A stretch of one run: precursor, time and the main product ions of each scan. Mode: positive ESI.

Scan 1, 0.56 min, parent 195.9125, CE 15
vs, >50%: 155.1175

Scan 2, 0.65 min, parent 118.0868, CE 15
vs, >50%: 100.8310, 118.0880

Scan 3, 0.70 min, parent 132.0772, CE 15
vs, >50%: 103.0553, 132.0811
s, 20-50%: 115.0581, 117.0559

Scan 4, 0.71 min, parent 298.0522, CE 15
vs, >50%: 109.0159, 141.0155, 142.0543, 211.0730, 235.0261, 257.0698
s, 20-50%: 107.0627, 110.0350, 119.0353, 127.0380, 130.0517, 136.1662, 137.0423, 144.9889, 153.0607, 169.0600, 175.0296, 181.0528, 211.0824, 257.0777, 257.0837, 265.0257, 289.0476

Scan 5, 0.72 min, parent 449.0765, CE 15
vs, >50%: 133.0298, 166.9743, 174.1849, 181.0616, 211.9120, 227.1355, 228.9136, 238.9792, 297.0901, 335.0249, 348.9461
s, 20-50%: 129.1028, 157.0999, 266.0091, 397.2103

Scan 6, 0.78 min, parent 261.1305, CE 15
vs, >50%: 110.9763, 178.9119, 192.0561, 212.1634
s, 20-50%: 140.0417, 143.8610, 166.0172, 169.8690, 248.1743, 249.9521, 261.1300

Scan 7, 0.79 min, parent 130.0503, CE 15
vs, >50%: 106.2659

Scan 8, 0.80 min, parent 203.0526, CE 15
vs, >50%: 128.0493

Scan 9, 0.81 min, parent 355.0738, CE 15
vs, >50%: 168.9584

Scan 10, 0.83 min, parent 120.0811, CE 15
vs, >50%: 120.2056

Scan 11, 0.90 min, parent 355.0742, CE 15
vs, >50%: 277.8519, 280.3371, 284.2230, 308.8719, 339.7157
s, 20-50%: 245.1329, 292.3261, 315.6650, 338.3530, 351.9934

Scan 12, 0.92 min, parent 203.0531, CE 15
vs, >50%: 173.0791

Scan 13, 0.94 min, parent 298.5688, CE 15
vs, >50%: 157.0681, 220.8717, 221.5934, 224.1133

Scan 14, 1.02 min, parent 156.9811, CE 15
vs, >50%: 157.0062

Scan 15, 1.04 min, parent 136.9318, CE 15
vs, >50%: 137.0478

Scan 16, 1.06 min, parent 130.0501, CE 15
vs, >50%: 130.0664

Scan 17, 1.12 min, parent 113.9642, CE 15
vs, >50%: 107.5059

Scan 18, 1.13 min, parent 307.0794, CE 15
vs, >50%: 129.0682, 131.0477, 185.0386, 201.8815
s, 20-50%: 119.9453, 131.9967, 231.0401, 256.9463, 297.9465

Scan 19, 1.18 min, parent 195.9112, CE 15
vs, >50%: 136.9323, 168.1930

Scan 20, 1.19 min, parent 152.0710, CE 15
vs, >50%: 136.0349

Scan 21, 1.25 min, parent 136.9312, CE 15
vs, >50%: 103.6308, 129.6664

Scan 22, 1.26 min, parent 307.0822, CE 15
vs, >50%: 153.0638, 181.0614, 194.1400, 231.0356, 238.8793, 257.0740, 261.8900, 266.9131

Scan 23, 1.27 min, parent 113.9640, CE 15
vs, >50%: 114.0664

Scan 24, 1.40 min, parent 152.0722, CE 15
vs, >50%: 109.2873

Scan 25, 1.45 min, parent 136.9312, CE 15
vs, >50%: 112.6864, 127.6923

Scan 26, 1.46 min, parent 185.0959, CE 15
vs, >50%: 152.0622, 170.0771
s, 20-50%: 140.0645

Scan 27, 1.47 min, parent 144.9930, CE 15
vs, >50%: 139.5172

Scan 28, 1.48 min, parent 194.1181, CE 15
vs, >50%: 135.0439
s, 20-50%: 152.9059

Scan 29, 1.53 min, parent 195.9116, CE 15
vs, >50%: 124.3095, 129.6524, 149.7657, 162.0545, 192.8248
s, 20-50%: 140.6898, 141.6970, 147.8047, 156.9210

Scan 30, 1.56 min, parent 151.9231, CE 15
vs, >50%: 117.0193

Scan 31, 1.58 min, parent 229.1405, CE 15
vs, >50%: 181.5061
s, 20-50%: 112.9914

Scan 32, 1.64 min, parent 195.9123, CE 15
vs, >50%: 118.9207, 136.9299

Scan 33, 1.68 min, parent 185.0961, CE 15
vs, >50%: 115.0559, 127.0549, 141.0704, 151.0533, 169.0692, 171.0769

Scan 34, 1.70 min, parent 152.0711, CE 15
vs, >50%: 124.0782

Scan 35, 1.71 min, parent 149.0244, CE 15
vs, >50%: 103.0066

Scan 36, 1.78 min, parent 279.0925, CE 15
vs, >50%: 201.0438, 201.0498, 279.0894
s, 20-50%: 122.0272, 173.0530, 200.9170, 219.8076, 232.8268
m, 5-20%: 133.0220, 142.0327, 152.0596, 178.9330, 183.0360, 199.0930, 202.0447, 202.0540, 205.9143, 234.1523, 256.8181

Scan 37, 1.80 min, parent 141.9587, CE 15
vs, >50%: 100.7742

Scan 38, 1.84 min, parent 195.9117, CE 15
vs, >50%: 108.9593, 116.0563, 118.9207, 168.1764

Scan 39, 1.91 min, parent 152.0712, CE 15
vs, >50%: 110.0631

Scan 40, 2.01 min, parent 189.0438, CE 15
vs, >50%: 111.0111, 126.7642, 141.1926, 168.9221

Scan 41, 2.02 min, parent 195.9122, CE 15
vs, >50%: 152.9886, 175.0042

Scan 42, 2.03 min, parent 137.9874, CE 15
vs, >50%: 134.2628

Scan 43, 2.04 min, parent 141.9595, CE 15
vs, >50%: 142.0874

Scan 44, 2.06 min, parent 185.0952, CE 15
vs, >50%: 170.0420
s, 20-50%: 140.1101

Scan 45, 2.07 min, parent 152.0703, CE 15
vs, >50%: 109.0426

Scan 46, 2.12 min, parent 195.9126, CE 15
vs, >50%: 116.9541, 121.6993, 188.6987
s, 20-50%: 145.4429, 145.7303

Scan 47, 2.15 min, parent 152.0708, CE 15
vs, >50%: 152.0623

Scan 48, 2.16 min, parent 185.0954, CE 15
vs, >50%: 126.0898, 136.1127, 154.0768, 170.0733

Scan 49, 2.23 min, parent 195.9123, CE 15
vs, >50%: 134.1033, 136.4291, 167.7880

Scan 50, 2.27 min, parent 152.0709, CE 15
vs, >50%: 109.0555, 146.4113, 152.0704

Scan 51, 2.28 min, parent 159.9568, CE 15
vs, >50%: 155.7704

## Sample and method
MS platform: Waters SYNAPT G2-S
